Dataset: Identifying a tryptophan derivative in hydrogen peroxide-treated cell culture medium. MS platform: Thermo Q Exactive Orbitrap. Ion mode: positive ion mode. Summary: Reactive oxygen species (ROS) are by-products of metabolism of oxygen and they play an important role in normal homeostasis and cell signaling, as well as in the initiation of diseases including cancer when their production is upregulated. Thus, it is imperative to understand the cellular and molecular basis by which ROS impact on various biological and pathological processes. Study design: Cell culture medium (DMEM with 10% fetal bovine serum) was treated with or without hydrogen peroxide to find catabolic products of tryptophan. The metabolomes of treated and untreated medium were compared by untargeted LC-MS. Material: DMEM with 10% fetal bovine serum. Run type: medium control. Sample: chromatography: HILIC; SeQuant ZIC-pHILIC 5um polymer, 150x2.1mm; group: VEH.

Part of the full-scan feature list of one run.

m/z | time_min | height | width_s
156.8913 | 6.85 | 2.7e4 | 20
129.1317 | 6.88 | 9.9e4 | 7
204.0417 | 6.88 | 3.9e4 | 18
442.2057 | 6.88 | 3.5e4 | 19
407.1369 | 6.88 | 3.5e4 | 20
98.0781 | 6.88 | 3.4e4 | 10
124.0410 | 6.88 | 3.3e4 | 62
201.0516 | 6.90 | 2.6e5 | 22
166.0503 | 6.90 | 1.6e5 | 21
212.1492 | 6.90 | 1.6e5 | 8
193.0942 | 6.90 | 1.3e5 | 74
169.0838 | 6.90 | 8.6e4 | 16
105.0427 | 6.90 | 5.2e4 | 96
254.0898 | 6.90 | 4.0e4 | 20
140.0105 | 6.90 | 3.1e4 | 16
128.1072 | 6.90 | 3.0e4 | 29
319.0955 | 6.90 | 2.8e4 | 83
176.0715 | 6.92 | 2.9e5 | 9
212.0395 | 6.92 | 1.5e5 | 10
167.0518 | 6.92 | 6.4e4 | 7
105.0661 | 6.92 | 2.9e4 | 15
137.0457 | 6.94 | 1.0e5 | 20
221.1165 | 6.94 | 7.0e4 | 170
120.0660 | 6.94 | 5.7e4 | 16
251.1606 | 6.94 | 3.9e4 | 20
208.1189 | 6.96 | 1.1e5 | 22
284.1247 | 6.96 | 4.5e4 | 15
573.1723 | 6.96 | 3.5e4 | 26
152.0736 | 6.96 | 3.0e4 | 13
72.0635 | 6.96 | 2.9e4 | 20
125.0380 | 6.96 | 2.8e4 | 71
117.0652 | 6.98 | 3.4e5 | 18
115.0586 | 6.98 | 7.3e4 | 25
116.0619 | 6.98 | 7.0e4 | 24
265.1385 | 6.98 | 5.0e4 | 21
262.1099 | 6.98 | 2.7e4 | 27
114.0552 | 7.00 | 2.8e5 | 32
228.0971 | 7.00 | 1.2e5 | 22
299.1090 | 7.00 | 2.8e4 | 14
164.0371 | 7.00 | 2.7e4 | 16
